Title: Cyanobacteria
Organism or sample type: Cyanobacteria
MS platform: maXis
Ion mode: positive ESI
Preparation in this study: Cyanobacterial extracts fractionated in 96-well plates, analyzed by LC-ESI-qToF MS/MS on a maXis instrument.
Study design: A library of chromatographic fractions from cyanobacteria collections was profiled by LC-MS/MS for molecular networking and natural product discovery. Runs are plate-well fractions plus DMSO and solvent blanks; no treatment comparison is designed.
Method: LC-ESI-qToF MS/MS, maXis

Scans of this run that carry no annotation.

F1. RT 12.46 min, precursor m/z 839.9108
839.9039:100.0;837.8794:10.5;776.9045:9.0;775.9122:28.0;703.2004:14.2;635.1848:14.5;567.1657:18.8;499.1469:11.2;295.0766:8.4;227.0614:25.8

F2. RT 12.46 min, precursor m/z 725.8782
725.8734:26.2;723.8434:6.4;722.8505:2.4;687.7792:9.4;686.7711:44.9;685.7686:100.0;495.5305:3.1;469.5043:4.3;143.0094:2.4;139.0977:2.3

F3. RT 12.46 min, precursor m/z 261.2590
261.2569:100.0;259.2752:5.1;259.1503:6.8;212.0571:5.2;196.2297:6.5;191.0646:5.8;132.8483:5.1;77.0145:6.4

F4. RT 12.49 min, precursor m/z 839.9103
837.6799:25.3;776.7245:34.3;775.7160:100.0;771.0294:17.6;635.0273:15.2;567.0236:27.2;497.4344:17.3;295.0094:13.8;228.0058:16.6;227.0038:40.0

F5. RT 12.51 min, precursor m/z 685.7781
685.7787:100.0;683.7803:0.6;665.7881:0.5

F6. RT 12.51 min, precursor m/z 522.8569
522.8553:100.0;520.8364:4.8;503.5698:1.7;489.5555:1.8;464.7552:1.7;386.0807:2.2;321.0273:2.3;296.3105:1.8;166.1665:2.1;159.0406:2.1

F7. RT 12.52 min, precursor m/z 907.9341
907.9332:32.2;840.9089:54.3;839.9121:73.7;776.9145:24.6;775.9242:38.7;567.1664:27.2;431.1290:22.6;363.1048:43.5;227.0622:100.0;159.0389:21.3
